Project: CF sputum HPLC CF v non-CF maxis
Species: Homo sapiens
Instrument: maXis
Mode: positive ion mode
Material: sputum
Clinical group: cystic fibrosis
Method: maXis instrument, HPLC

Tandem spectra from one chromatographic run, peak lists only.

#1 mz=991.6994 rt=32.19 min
104.105 : 15
184.075 : 10
343.335 : 4
478.327 : 5
489.229 : 4
496.341 : 100
497.343 : 34
498.349 : 9
518.320 : 25
519.316 : 7
576.576 : 5
599.445 : 13
654.277 : 4
793.545 : 4

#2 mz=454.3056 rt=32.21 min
99.007 : 4
109.106 : 5
111.118 : 4
137.133 : 7
151.144 : 4
155.010 : 11
171.138 : 4
173.022 : 6
239.243 : 4
257.250 : 8
282.279 : 17
313.273 : 100
314.279 : 20
315.279 : 9

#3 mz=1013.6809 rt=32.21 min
104.106 : 35
105.112 : 6
440.233 : 4
454.729 : 3
459.248 : 7
496.338 : 13
518.322 : 100
519.327 : 36
520.316 : 6
524.276 : 3
557.251 : 3
594.898 : 3
1013.668 : 8

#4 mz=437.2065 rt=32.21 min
104.103 : 12
118.967 : 7
157.033 : 8
161.095 : 9
183.031 : 7
184.074 : 10
193.923 : 7
215.042 : 7
230.086 : 10
276.047 : 7
293.126 : 7
303.118 : 34
380.389 : 100
381.389 : 16

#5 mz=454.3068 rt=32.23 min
95.086 : 4
98.986 : 3
124.021 : 4
155.010 : 6
163.148 : 4
198.056 : 4
258.252 : 3
277.820 : 4
282.282 : 19
283.280 : 9
312.669 : 4
313.274 : 100
314.278 : 24
315.276 : 6

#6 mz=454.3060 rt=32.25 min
95.086 : 4
98.985 : 11
155.011 : 13
173.021 : 3
216.064 : 3
239.239 : 3
282.279 : 14
283.281 : 6
313.275 : 100
314.277 : 25

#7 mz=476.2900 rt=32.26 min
120.966 : 19
121.102 : 8
163.148 : 8
176.990 : 9
195.004 : 16
265.255 : 7
313.275 : 52
314.279 : 17
339.288 : 12
353.270 : 14
415.226 : 23
433.232 : 100
434.237 : 25
435.243 : 11

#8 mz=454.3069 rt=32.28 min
95.086 : 4
109.104 : 6
135.078 : 3
173.022 : 4
198.052 : 7
237.223 : 3
239.236 : 4
240.239 : 3
257.260 : 4
282.281 : 13
283.281 : 7
313.273 : 100
314.276 : 34
315.279 : 3

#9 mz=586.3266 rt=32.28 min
104.107 : 100
105.110 : 7
146.981 : 12
284.286 : 3
437.206 : 12
438.200 : 5
459.248 : 72
460.252 : 25
461.251 : 6
463.260 : 4
518.320 : 51
519.327 : 14
520.321 : 6
521.339 : 4

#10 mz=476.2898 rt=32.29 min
120.967 : 21
135.113 : 6
145.997 : 7
176.993 : 6
195.001 : 27
196.005 : 6
313.274 : 65
314.272 : 13
339.287 : 23
353.266 : 21
415.220 : 16
433.231 : 100
434.231 : 18
435.230 : 6

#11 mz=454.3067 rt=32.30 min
123.118 : 4
137.129 : 3
142.026 : 4
155.010 : 10
173.023 : 10
198.047 : 3
221.230 : 4
239.237 : 4
282.280 : 16
283.285 : 6
313.274 : 100
314.279 : 23

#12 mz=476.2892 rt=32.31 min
109.101 : 8
120.966 : 9
145.995 : 12
176.992 : 9
195.004 : 18
239.232 : 5
257.246 : 7
313.274 : 52
314.276 : 15
339.286 : 13
353.264 : 19
415.217 : 13
433.233 : 100
434.235 : 19

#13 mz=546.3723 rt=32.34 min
104.107 : 45
125.003 : 5
146.982 : 16
184.074 : 100
185.074 : 9
208.001 : 5
258.109 : 10
259.120 : 4
339.291 : 11
363.287 : 5
459.245 : 10
485.264 : 3
528.344 : 3

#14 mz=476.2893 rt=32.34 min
120.968 : 14
176.995 : 10
195.003 : 34
239.233 : 8
313.273 : 32
314.277 : 10
335.254 : 6
339.290 : 15
353.263 : 11
415.222 : 12
433.233 : 100
434.233 : 23
435.240 : 5
448.539 : 5

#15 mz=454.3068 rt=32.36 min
98.986 : 5
109.103 : 7
123.116 : 4
142.026 : 4
155.012 : 6
173.022 : 11
173.076 : 4
216.063 : 5
257.251 : 7
282.277 : 22
283.287 : 6
312.982 : 5
313.275 : 100
314.277 : 28

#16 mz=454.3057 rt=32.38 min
121.102 : 5
128.159 : 5
135.120 : 6
139.150 : 5
155.016 : 10
173.019 : 5
216.060 : 6
217.196 : 6
239.237 : 5
265.179 : 6
282.280 : 24
283.280 : 9
313.273 : 100
314.278 : 36

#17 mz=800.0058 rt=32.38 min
104.107 : 11
459.252 : 4
518.321 : 100
519.327 : 47
520.323 : 9
586.296 : 6
587.303 : 5

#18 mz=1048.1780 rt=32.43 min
104.107 : 25
348.255 : 6
496.341 : 23
497.339 : 9
499.360 : 7
518.321 : 100
519.261 : 5
519.330 : 11
520.325 : 5
587.328 : 4
1013.659 : 11
1015.659 : 6

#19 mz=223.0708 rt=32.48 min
118.998 : 12
133.014 : 13
151.024 : 13
164.982 : 13
180.980 : 12
191.001 : 76
191.999 : 14
194.006 : 11
194.997 : 12
207.033 : 44
208.032 : 16
209.013 : 100
210.014 : 19
211.009 : 12

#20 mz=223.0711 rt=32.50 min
153.003 : 9
162.973 : 13
169.034 : 12
175.979 : 9
189.020 : 11
191.000 : 77
194.992 : 10
196.979 : 10
198.993 : 13
207.033 : 38
208.030 : 13
209.013 : 100
210.011 : 20
211.007 : 14

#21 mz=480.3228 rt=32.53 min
95.086 : 10
109.100 : 12
111.084 : 7
121.102 : 10
123.118 : 6
135.117 : 15
149.132 : 6
153.127 : 7
247.241 : 11
265.249 : 11
308.294 : 12
339.289 : 100
340.293 : 28
341.288 : 6

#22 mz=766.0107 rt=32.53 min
104.108 : 14
184.074 : 17
204.092 : 5
226.954 : 6
335.256 : 5
450.389 : 6
451.369 : 6
453.149 : 5
459.243 : 7
507.205 : 5
518.321 : 100
519.322 : 25
522.347 : 6
530.315 : 6

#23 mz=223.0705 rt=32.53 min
132.949 : 10
133.015 : 9
136.085 : 11
149.099 : 9
151.024 : 13
162.103 : 9
191.001 : 73
192.000 : 16
192.998 : 10
207.032 : 65
209.012 : 100
209.104 : 10
211.015 : 18
214.981 : 9

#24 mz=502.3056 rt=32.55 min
97.101 : 8
120.967 : 51
149.130 : 8
164.009 : 44
184.071 : 15
186.082 : 9
195.002 : 14
247.236 : 8
265.250 : 8
339.288 : 100
340.293 : 20
341.289 : 10
361.268 : 12
459.250 : 11

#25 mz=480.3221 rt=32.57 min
109.102 : 11
111.114 : 4
121.101 : 6
125.095 : 4
135.117 : 10
149.132 : 5
163.148 : 5
177.164 : 5
247.240 : 7
265.249 : 5
308.294 : 5
309.296 : 5
339.289 : 100
340.290 : 24

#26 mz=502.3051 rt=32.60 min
120.967 : 93
145.999 : 7
155.145 : 7
158.960 : 12
164.009 : 51
186.079 : 10
226.945 : 7
247.247 : 11
339.288 : 100
340.294 : 45
361.268 : 10
437.189 : 13
459.245 : 27
460.250 : 7

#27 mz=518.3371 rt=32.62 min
104.107 : 16
105.109 : 3
125.000 : 7
146.981 : 12
184.074 : 100
313.274 : 5
339.291 : 3
459.248 : 35
460.252 : 9

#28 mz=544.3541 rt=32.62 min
104.107 : 4
135.122 : 6
146.982 : 100
184.072 : 17
207.993 : 5
264.266 : 5
339.290 : 44
340.291 : 18
361.266 : 8
459.249 : 6
460.256 : 4
485.263 : 28
486.266 : 12
487.261 : 6

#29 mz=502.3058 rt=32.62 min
120.967 : 62
121.102 : 5
122.971 : 4
125.134 : 5
145.998 : 8
164.009 : 48
195.004 : 5
339.288 : 100
340.293 : 23
361.268 : 12
362.275 : 4
363.284 : 4
459.251 : 14
460.258 : 6

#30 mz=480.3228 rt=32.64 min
95.085 : 6
107.083 : 4
109.101 : 12
121.102 : 11
136.122 : 4
149.132 : 6
151.151 : 3
163.150 : 5
247.241 : 8
265.253 : 7
308.295 : 9
339.290 : 100
340.293 : 21
341.296 : 4

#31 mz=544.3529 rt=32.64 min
120.964 : 5
135.117 : 5
146.982 : 100
184.072 : 14
207.997 : 10
265.246 : 7
339.290 : 64
340.292 : 22
361.271 : 6
459.247 : 14
460.257 : 8
485.264 : 48
486.270 : 6
487.250 : 5

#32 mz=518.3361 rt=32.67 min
104.108 : 11
124.997 : 4
146.984 : 6
184.074 : 100
339.286 : 4
459.247 : 16
460.251 : 6

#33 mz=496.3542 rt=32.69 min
104.107 : 37
124.999 : 14
158.963 : 11
165.078 : 3
184.074 : 100
185.077 : 9
226.949 : 5
258.107 : 4
313.272 : 6
478.330 : 6

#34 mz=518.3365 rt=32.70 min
104.107 : 12
124.999 : 3
146.985 : 5
184.073 : 100
459.247 : 11

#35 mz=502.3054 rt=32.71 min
95.087 : 6
120.966 : 86
145.998 : 20
164.008 : 50
195.001 : 10
265.250 : 8
339.289 : 100
340.290 : 27
341.291 : 6
361.269 : 6
363.285 : 5
379.278 : 8
459.246 : 23
460.246 : 8

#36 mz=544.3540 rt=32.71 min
104.110 : 5
146.982 : 100
184.075 : 12
208.002 : 7
246.871 : 4
271.287 : 4
339.289 : 58
340.291 : 18
361.270 : 9
437.184 : 4
459.249 : 7
485.265 : 41
486.263 : 11
487.261 : 5

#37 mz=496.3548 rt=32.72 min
104.108 : 35
125.000 : 5
134.061 : 3
158.960 : 15
184.074 : 100
185.079 : 13
226.944 : 5
240.238 : 3
245.116 : 4
258.107 : 4
260.111 : 4
298.927 : 3
313.274 : 11
478.335 : 7

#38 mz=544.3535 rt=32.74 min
146.982 : 100
147.985 : 6
164.991 : 6
184.075 : 11
208.000 : 6
339.289 : 61
340.296 : 16
361.268 : 9
362.287 : 5
441.233 : 7
459.247 : 11
460.241 : 6
485.265 : 30
486.267 : 12

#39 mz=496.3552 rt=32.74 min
104.107 : 27
124.997 : 12
131.092 : 4
140.971 : 4
149.048 : 4
158.963 : 6
184.073 : 100
185.078 : 9
226.953 : 8
258.113 : 5
277.131 : 3
313.270 : 5
437.213 : 4
478.332 : 5

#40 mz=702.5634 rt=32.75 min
110.107 : 7
121.100 : 8
135.117 : 8
184.073 : 36
226.951 : 24
265.248 : 20
279.269 : 7
280.278 : 10
313.266 : 8
339.287 : 100
340.293 : 28
362.923 : 11
364.261 : 27
365.261 : 11

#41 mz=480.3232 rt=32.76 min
95.086 : 9
109.100 : 5
111.082 : 8
121.102 : 10
123.117 : 5
135.116 : 14
149.132 : 7
205.196 : 4
247.242 : 9
265.253 : 6
308.294 : 7
339.289 : 100
340.293 : 29
341.299 : 5

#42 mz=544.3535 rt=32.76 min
104.105 : 3
146.982 : 100
147.986 : 6
163.148 : 4
184.075 : 8
208.001 : 5
339.289 : 58
340.291 : 21
361.271 : 9
459.250 : 8
485.265 : 44
486.265 : 6
487.271 : 5

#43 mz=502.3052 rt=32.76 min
109.102 : 4
120.966 : 47
145.997 : 5
149.131 : 8
164.009 : 44
195.001 : 15
339.290 : 100
340.294 : 23
341.292 : 7
361.267 : 6
362.275 : 5
437.195 : 10
459.248 : 35
460.257 : 6

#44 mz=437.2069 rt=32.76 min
115.075 : 38
116.083 : 36
146.982 : 28
169.045 : 28
185.092 : 26
201.090 : 23
221.051 : 38
226.256 : 49
259.090 : 70
294.076 : 25
303.120 : 100
322.144 : 36
380.385 : 80
435.278 : 31

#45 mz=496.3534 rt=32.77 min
104.108 : 37
111.119 : 4
124.999 : 7
143.115 : 4
158.964 : 7
184.074 : 100
185.079 : 11
186.086 : 4
226.950 : 7
235.062 : 4
237.069 : 4
275.258 : 4
283.264 : 4
478.332 : 6

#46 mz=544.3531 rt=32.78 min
104.106 : 7
146.982 : 100
147.985 : 4
164.993 : 4
184.074 : 9
207.995 : 4
265.249 : 3
339.289 : 48
340.295 : 13
361.269 : 4
459.248 : 6
485.266 : 34
486.271 : 10

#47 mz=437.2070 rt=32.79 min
146.983 : 23
203.045 : 14
221.056 : 18
226.250 : 21
241.221 : 17
249.179 : 16
266.289 : 14
288.914 : 14
303.120 : 100
304.128 : 26
321.144 : 18
380.389 : 36
381.390 : 23
435.273 : 33

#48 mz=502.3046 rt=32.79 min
120.966 : 56
145.997 : 13
164.008 : 52
195.002 : 14
265.245 : 9
303.120 : 6
339.290 : 100
340.293 : 21
341.292 : 9
361.275 : 10
362.268 : 6
437.193 : 23
459.248 : 22
460.251 : 9

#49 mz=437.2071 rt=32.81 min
115.077 : 9
119.088 : 9
120.091 : 11
146.982 : 19
157.075 : 11
212.169 : 10
221.055 : 13
226.255 : 21
259.093 : 26
303.120 : 100
304.126 : 10
321.143 : 17
377.166 : 11
380.387 : 25

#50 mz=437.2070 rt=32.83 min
115.073 : 15
121.073 : 11
124.876 : 10
146.977 : 12
226.247 : 15
241.214 : 11
259.089 : 15
303.119 : 100
304.128 : 15
321.133 : 14
321.159 : 12
322.148 : 10
380.389 : 37
381.395 : 14

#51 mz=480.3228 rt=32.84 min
110.096 : 6
121.101 : 14
122.112 : 6
135.116 : 19
136.118 : 8
149.131 : 7
151.148 : 7
179.965 : 8
191.178 : 7
265.252 : 23
282.275 : 7
308.295 : 8
339.290 : 100
340.294 : 34

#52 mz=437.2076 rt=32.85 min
105.069 : 14
115.078 : 19
146.983 : 20
226.251 : 21
241.218 : 27
259.094 : 18
265.118 : 14
266.287 : 30
303.121 : 100
304.118 : 15
321.146 : 46
338.262 : 13
380.388 : 64
435.270 : 21

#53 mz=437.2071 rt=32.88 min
115.077 : 19
116.083 : 19
135.078 : 28
146.985 : 38
153.065 : 17
175.088 : 17
217.155 : 19
226.253 : 27
231.074 : 17
241.217 : 38
303.120 : 100
321.146 : 53
380.385 : 24
435.277 : 28

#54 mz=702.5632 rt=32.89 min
184.075 : 47
226.951 : 20
265.257 : 8
266.278 : 7
279.268 : 18
294.935 : 7
313.276 : 21
339.289 : 100
340.294 : 35
362.920 : 8
364.258 : 28
437.190 : 9
544.349 : 7
561.527 : 10

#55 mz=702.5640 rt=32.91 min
184.074 : 37
195.168 : 7
226.952 : 34
265.252 : 13
266.284 : 9
279.270 : 25
294.939 : 8
313.273 : 13
338.253 : 7
339.290 : 100
340.293 : 25
341.286 : 13
364.264 : 17
562.533 : 8

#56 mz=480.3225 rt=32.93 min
98.983 : 10
104.114 : 8
111.117 : 12
165.168 : 8
167.975 : 8
177.130 : 8
177.171 : 8
223.063 : 8
247.239 : 8
278.214 : 8
308.296 : 10
339.289 : 100
340.289 : 19
355.220 : 9

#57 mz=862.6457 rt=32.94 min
121.099 : 8
135.009 : 8
252.264 : 8
264.267 : 41
283.280 : 9
485.250 : 8
501.926 : 10
502.505 : 14
503.504 : 14
520.257 : 8
520.509 : 100
521.517 : 30
538.526 : 11
844.613 : 10

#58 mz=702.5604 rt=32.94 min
111.114 : 14
121.101 : 13
151.145 : 12
158.965 : 11
184.074 : 42
226.951 : 34
265.252 : 12
266.280 : 17
280.271 : 15
313.274 : 21
339.289 : 100
340.295 : 25
341.294 : 16
364.260 : 30

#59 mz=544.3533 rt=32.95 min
97.101 : 7
104.107 : 38
105.110 : 9
146.980 : 100
207.998 : 23
339.290 : 72
340.293 : 40
362.288 : 8
376.391 : 11
441.244 : 10
442.243 : 9
459.252 : 8
485.265 : 72
486.264 : 38

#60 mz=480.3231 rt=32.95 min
95.088 : 8
104.106 : 8
121.101 : 11
129.056 : 12
135.117 : 8
184.076 : 12
185.070 : 8
217.055 : 8
217.099 : 8
265.256 : 11
308.290 : 16
339.290 : 100
340.290 : 25
350.243 : 8

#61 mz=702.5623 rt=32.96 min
121.101 : 7
164.005 : 6
184.073 : 73
185.075 : 9
225.215 : 6
226.949 : 33
264.272 : 8
265.253 : 7
279.269 : 9
313.274 : 16
339.290 : 100
340.291 : 20
362.927 : 7
364.261 : 18

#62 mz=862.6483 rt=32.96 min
97.035 : 9
187.102 : 8
252.263 : 10
256.267 : 8
264.269 : 57
265.277 : 28
282.285 : 8
490.498 : 12
502.500 : 15
503.499 : 10
520.508 : 100
521.511 : 43
555.261 : 9
589.460 : 8

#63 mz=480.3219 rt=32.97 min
45.905 : 8
97.097 : 9
104.106 : 34
125.001 : 9
149.133 : 17
165.165 : 8
184.072 : 13
264.268 : 9
265.251 : 18
308.297 : 20
309.298 : 11
339.290 : 100
339.360 : 9
340.293 : 29

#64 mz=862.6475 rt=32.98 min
145.048 : 10
158.962 : 10
249.060 : 12
252.269 : 15
264.269 : 52
265.275 : 12
282.278 : 10
502.499 : 18
503.497 : 12
520.504 : 100
521.508 : 47
522.519 : 16
538.517 : 16
844.615 : 11

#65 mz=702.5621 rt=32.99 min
158.962 : 8
184.075 : 41
226.951 : 26
265.253 : 16
279.270 : 14
294.937 : 9
313.277 : 8
339.290 : 100
340.293 : 34
341.298 : 11
364.258 : 19
365.259 : 8
366.264 : 9
562.541 : 8

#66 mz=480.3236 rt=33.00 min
95.087 : 7
104.108 : 14
109.102 : 11
123.114 : 8
125.065 : 6
135.114 : 8
151.148 : 10
173.019 : 7
184.070 : 9
216.060 : 7
247.245 : 7
308.291 : 20
339.288 : 100
340.293 : 17

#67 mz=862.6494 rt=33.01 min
101.023 : 8
253.279 : 10
264.268 : 82
265.269 : 22
282.278 : 11
502.501 : 23
503.504 : 10
520.507 : 100
521.512 : 47
522.515 : 9
523.511 : 8
539.549 : 8
592.258 : 14
844.613 : 8

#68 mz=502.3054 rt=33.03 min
120.966 : 22
176.991 : 18
181.172 : 11
195.004 : 11
217.132 : 9
339.290 : 56
361.271 : 12
441.236 : 28
442.234 : 15
445.272 : 17
459.248 : 100
459.400 : 9
460.247 : 24
461.258 : 18

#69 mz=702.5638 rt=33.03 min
184.073 : 37
185.075 : 7
226.951 : 23
265.256 : 10
279.266 : 12
309.292 : 8
339.289 : 100
340.292 : 26
341.295 : 11
362.927 : 9
364.259 : 25
561.532 : 8
562.538 : 7
656.460 : 6

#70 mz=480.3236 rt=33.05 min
104.107 : 28
107.085 : 7
109.109 : 11
124.998 : 9
125.129 : 7
149.135 : 7
155.010 : 9
184.073 : 12
265.250 : 12
308.297 : 19
309.301 : 12
339.290 : 100
340.293 : 30
341.295 : 11

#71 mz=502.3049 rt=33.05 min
104.109 : 13
120.966 : 17
158.967 : 11
176.992 : 11
195.002 : 27
196.008 : 8
339.290 : 21
340.288 : 10
361.274 : 9
441.241 : 8
445.269 : 21
459.247 : 100
460.258 : 27
462.704 : 7

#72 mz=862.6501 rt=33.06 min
158.962 : 7
226.958 : 10
264.268 : 58
265.279 : 23
282.277 : 8
386.251 : 7
414.163 : 8
491.492 : 11
502.494 : 19
503.490 : 8
520.508 : 100
521.514 : 37
522.514 : 22
844.609 : 9

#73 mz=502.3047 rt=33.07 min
120.965 : 31
145.996 : 15
164.010 : 11
195.002 : 15
339.289 : 42
340.293 : 23
361.262 : 9
379.281 : 13
385.692 : 7
441.235 : 34
442.235 : 8
445.269 : 18
459.249 : 100
460.252 : 33

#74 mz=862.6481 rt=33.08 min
252.268 : 14
264.269 : 52
265.268 : 13
282.276 : 16
437.205 : 12
502.500 : 21
503.510 : 22
520.509 : 100
520.644 : 8
521.507 : 39
522.511 : 10
544.334 : 11
575.287 : 8
844.617 : 14

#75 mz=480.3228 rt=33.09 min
95.084 : 10
104.107 : 23
109.100 : 6
121.101 : 5
123.121 : 6
124.998 : 6
135.114 : 5
155.011 : 6
184.073 : 12
247.237 : 6
265.252 : 9
308.292 : 7
339.288 : 100
340.293 : 22

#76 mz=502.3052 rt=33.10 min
104.107 : 9
120.965 : 25
176.991 : 11
195.004 : 15
339.288 : 36
340.291 : 17
341.289 : 7
379.288 : 8
441.235 : 27
445.261 : 18
446.272 : 9
459.248 : 100
460.249 : 18
499.275 : 7

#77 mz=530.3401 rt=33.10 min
109.103 : 11
119.085 : 21
144.066 : 9
145.102 : 11
146.982 : 31
149.135 : 9
206.071 : 9
264.269 : 10
327.290 : 18
328.287 : 9
389.304 : 100
390.309 : 18
473.264 : 13
486.252 : 11

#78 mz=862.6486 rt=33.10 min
252.264 : 6
261.074 : 8
264.268 : 50
265.271 : 14
502.496 : 19
503.496 : 8
520.509 : 100
521.513 : 31
522.516 : 7
524.273 : 9
544.336 : 8
660.255 : 10
844.612 : 8
846.599 : 8

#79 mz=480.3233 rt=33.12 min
104.107 : 36
107.084 : 5
125.002 : 5
151.146 : 7
155.012 : 8
173.021 : 7
184.073 : 15
216.066 : 6
247.241 : 5
265.255 : 11
308.293 : 20
339.290 : 100
340.291 : 23
341.291 : 6

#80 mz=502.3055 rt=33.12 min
104.106 : 10
120.967 : 12
145.999 : 7
176.993 : 7
195.001 : 20
339.290 : 39
340.299 : 7
379.292 : 5
381.284 : 6
441.237 : 19
445.263 : 14
446.272 : 6
459.248 : 100
460.252 : 37

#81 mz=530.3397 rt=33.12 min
109.102 : 13
119.088 : 20
121.101 : 23
133.103 : 14
135.113 : 11
146.983 : 16
264.271 : 12
308.287 : 12
327.291 : 27
358.311 : 11
367.304 : 11
389.305 : 100
390.310 : 43
473.270 : 15

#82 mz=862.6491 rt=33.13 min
145.045 : 7
264.269 : 64
265.274 : 16
282.278 : 7
447.264 : 6
490.493 : 13
502.495 : 12
503.503 : 8
520.509 : 100
521.511 : 37
522.515 : 18
796.622 : 7
844.602 : 10
844.663 : 6

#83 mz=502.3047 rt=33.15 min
104.109 : 11
120.966 : 15
145.997 : 11
164.009 : 11
176.989 : 13
195.003 : 16
339.287 : 34
379.280 : 8
441.237 : 16
442.243 : 9
445.272 : 27
446.274 : 9
459.247 : 100
460.252 : 23

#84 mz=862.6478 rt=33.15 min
104.107 : 7
184.073 : 11
248.245 : 13
252.281 : 7
264.268 : 79
366.162 : 7
502.499 : 7
503.502 : 14
504.508 : 10
520.508 : 100
521.507 : 35
524.268 : 10
538.530 : 10
845.635 : 12

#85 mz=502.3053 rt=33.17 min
104.106 : 12
120.969 : 21
145.999 : 5
195.001 : 26
226.952 : 6
339.289 : 45
340.291 : 15
361.268 : 6
379.282 : 7
441.237 : 18
445.267 : 22
459.248 : 100
460.252 : 22
461.253 : 6

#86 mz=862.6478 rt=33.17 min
226.948 : 11
263.227 : 6
264.267 : 52
282.291 : 9
502.495 : 25
503.507 : 12
504.504 : 7
520.509 : 100
520.598 : 8
521.510 : 47
536.127 : 7
544.337 : 7
660.224 : 6
844.603 : 14

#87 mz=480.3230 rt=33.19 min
95.085 : 4
104.108 : 29
109.106 : 4
124.999 : 6
135.117 : 7
155.009 : 9
166.059 : 4
184.073 : 15
265.253 : 6
308.292 : 10
339.289 : 100
340.291 : 32
341.295 : 10
421.200 : 5

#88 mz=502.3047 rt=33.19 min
104.107 : 10
120.967 : 28
145.997 : 12
164.008 : 10
195.004 : 15
339.289 : 24
340.290 : 9
379.277 : 16
441.238 : 19
442.247 : 10
445.269 : 14
459.248 : 100
460.251 : 28
461.259 : 9

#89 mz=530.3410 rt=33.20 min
93.069 : 11
95.087 : 14
104.107 : 19
105.069 : 13
107.086 : 30
119.088 : 19
129.073 : 12
138.054 : 27
164.015 : 12
264.275 : 17
327.296 : 18
389.305 : 100
390.308 : 48
485.257 : 11

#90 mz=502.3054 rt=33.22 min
104.110 : 18
120.965 : 13
145.997 : 10
158.965 : 11
176.993 : 8
195.004 : 16
339.289 : 33
340.295 : 9
379.280 : 9
441.237 : 16
445.268 : 28
446.272 : 9
459.247 : 100
460.250 : 18

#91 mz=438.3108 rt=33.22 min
123.083 : 9
155.014 : 12
164.991 : 7
223.934 : 6
226.250 : 10
242.244 : 10
266.283 : 100
267.288 : 20
284.295 : 29
285.297 : 12
322.140 : 7
364.263 : 9
365.261 : 6
380.386 : 14
